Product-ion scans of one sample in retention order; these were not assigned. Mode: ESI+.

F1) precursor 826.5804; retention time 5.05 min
184.0728|31 391.2835|6 413.2652|7
436.3408|6 445.3651|5 449.3350|2
478.3882|5 604.3343|2 639.4933|2
679.3603|81 763.4863|4 804.5510|51
808.5799|36 822.5568|100 826.5858|33

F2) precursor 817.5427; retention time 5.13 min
163.1105|6 179.1067|4 184.0729|31
219.1740|15 385.2940|7 470.2274|2
501.3572|5 519.3629|9 526.2853|3
576.2692|5 623.4969|6 632.3262|11
653.4415|16 670.4636|13 688.3911|26
717.5499|44 744.4567|8 764.5525|46
782.5609|100 800.5151|5 817.5423|50

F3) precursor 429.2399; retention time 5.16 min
59.0631|4 145.0969|2 149.1316|2
308.3332|3 338.3401|4 338.3648|3
350.2829|3 350.3412|40 365.3217|4
383.3290|100 383.3965|3 429.2380|11

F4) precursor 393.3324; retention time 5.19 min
57.0723|5 58.0755|3 71.0877|4
122.0330|4 142.1255|5 149.0245|35
150.0251|24 151.0285|18 167.0244|5
352.3596|100 393.3316|8

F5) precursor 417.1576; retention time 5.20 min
149.0227|72 150.0271|39 151.0258|39
167.0331|10 184.0706|11 279.1070|27
280.1656|13 281.1633|33 305.0383|17
335.1787|33 348.2440|15 351.9500|15
352.2202|15 352.2387|7 352.3560|100
353.1439|11 363.7557|8 376.3542|12
377.7642|15 386.7680|20 387.1331|12
387.2762|8 391.1660|20 392.7782|16
393.2924|12 393.3239|16 394.1514|31
417.1600|57

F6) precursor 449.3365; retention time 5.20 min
59.0630|100 149.0235|68 167.0334|8
191.0730|3 209.0841|4 279.1541|5
352.3505|3 391.2819|21 417.1619|5
433.3422|3 436.3403|29 449.3351|17

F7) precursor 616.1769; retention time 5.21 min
149.0237|100 151.0768|6 157.1068|3
167.0350|27 167.0764|3 209.0848|8
279.1648|4 352.3459|17 391.2847|69
393.3260|6 433.3308|4 433.3573|4
436.3397|78 449.3354|61 557.1531|10
616.1693|88

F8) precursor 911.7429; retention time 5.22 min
184.0729|11 474.4628|4 492.4735|9
514.4515|16 575.5027|34 599.4312|13
599.4615|4 638.4496|40 697.5179|85
767.4880|4 780.5480|21 782.5677|4
796.4955|5 798.5666|17 800.5988|10
808.5784|34 816.5721|12 826.5837|47
834.5873|42 835.5350|12 852.5968|34
856.4932|5 856.5767|57 856.6874|5
858.5721|100 858.6239|7 894.7119|7
911.7399|24

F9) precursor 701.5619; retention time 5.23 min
125.0038|3 184.0722|81 498.4738|10
498.4933|9 621.3075|15 622.4855|33
681.3623|7 681.3879|2 681.5495|89
701.5549|100

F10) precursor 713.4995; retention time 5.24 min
124.9977|3 162.9543|2 184.0731|100
498.4735|9 498.4954|4 621.2909|3
621.3094|3 622.4771|31 622.5108|7
654.4268|11 654.4597|3 681.3161|7
681.3677|2 681.4987|3 681.5477|76
682.5416|3 701.4684|5 701.5533|94
701.6161|2 713.4971|79

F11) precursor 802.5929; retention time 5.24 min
184.0728|51 391.2828|3 496.3367|3
681.5483|6 701.5541|7 713.4973|8
780.5507|68 784.5809|100 798.5599|73
802.5910|65

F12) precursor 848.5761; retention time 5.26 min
184.0728|2 637.4763|11 665.5054|6
747.4926|3 761.4696|20 780.5459|3
784.5776|15 789.4970|6 790.5721|7
798.5585|6 802.5950|7 806.5618|12
808.5791|19 820.5398|100 830.5663|3
848.5730|59

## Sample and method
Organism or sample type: Homo sapiens
Material: plasma
Dataset: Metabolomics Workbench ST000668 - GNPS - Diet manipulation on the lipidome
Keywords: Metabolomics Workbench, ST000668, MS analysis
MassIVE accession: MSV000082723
